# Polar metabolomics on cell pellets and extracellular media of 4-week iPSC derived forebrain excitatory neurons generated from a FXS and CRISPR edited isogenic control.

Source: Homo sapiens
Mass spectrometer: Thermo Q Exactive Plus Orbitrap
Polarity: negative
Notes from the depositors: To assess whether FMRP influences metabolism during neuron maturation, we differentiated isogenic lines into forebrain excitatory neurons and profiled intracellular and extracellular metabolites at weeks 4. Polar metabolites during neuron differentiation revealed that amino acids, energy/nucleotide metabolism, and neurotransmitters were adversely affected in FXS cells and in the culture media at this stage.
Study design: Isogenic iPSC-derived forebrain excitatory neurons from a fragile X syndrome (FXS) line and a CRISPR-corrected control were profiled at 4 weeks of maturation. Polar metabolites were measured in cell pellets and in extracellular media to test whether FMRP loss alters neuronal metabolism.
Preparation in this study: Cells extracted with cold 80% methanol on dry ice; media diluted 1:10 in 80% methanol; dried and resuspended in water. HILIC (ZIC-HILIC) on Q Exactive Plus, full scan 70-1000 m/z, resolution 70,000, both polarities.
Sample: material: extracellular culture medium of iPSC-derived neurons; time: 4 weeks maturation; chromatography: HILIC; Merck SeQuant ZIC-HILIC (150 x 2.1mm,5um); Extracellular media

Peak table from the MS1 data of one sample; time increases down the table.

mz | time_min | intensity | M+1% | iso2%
240.089 | 4.14 | 1.9e5 | - | -
220.084 | 4.14 | 1.8e5 | - | -
230.068 | 4.14 | 1.8e5 | - | -
246.100 | 4.14 | 1.5e5 | - | -
192.088 | 4.14 | 1.5e5 | - | -
182.056 | 4.14 | 1.4e5 | - | -
112.998 | 4.14 | 1.3e5 | - | -
109.051 | 4.14 | 1.3e5 | - | -
226.085 | 4.14 | 1.2e5 | - | -
165.066 | 4.14 | 1.2e5 | - | -
106.016 | 4.14 | 1.2e5 | - | -
245.079 | 4.14 | 1.0e5 | - | -
178.081 | 4.14 | 1.0e5 | - | -
186.067 | 4.14 | 1.0e5 | - | -
221.068 | 4.14 | 1.0e5 | - | -
115.058 | 4.14 | 9.6e4 | - | -
205.109 | 4.14 | 9.3e4 | - | -
156.041 | 4.14 | 9.0e4 | - | -
254.116 | 4.14 | 8.8e4 | - | -
245.116 | 4.14 | 8.6e4 | - | -
226.092 | 4.14 | 8.5e4 | - | -
103.039 | 4.16 | 3.9e5 | - | -
106.036 | 4.16 | 1.0e5 | - | -
215.009 | 4.16 | 8.5e4 | - | -
228.932 | 4.19 | 1.5e5 | - | -
80.010 | 4.19 | 9.8e4 | - | -
176.093 | 4.21 | 1.3e5 | - | -
216.052 | 4.21 | 1.3e5 | - | -
148.070 | 4.21 | 1.3e5 | - | -
103.029 | 4.21 | 1.1e5 | - | -
285.111 | 4.21 | 9.7e4 | - | -
162.959 | 4.23 | 2.2e5 | - | -
121.028 | 4.26 | 3.4e5 | - | -
92.974 | 4.26 | 9.5e4 | - | -
128.071 | 4.26 | 8.8e4 | - | -
110.975 | 4.28 | 2.6e5 | - | -
117.019 | 4.31 | 4.2e5 | - | -
124.014 | 4.31 | 1.6e5 | - | -
220.084 | 4.31 | 1.4e5 | - | -
217.084 | 4.31 | 1.3e5 | - | -
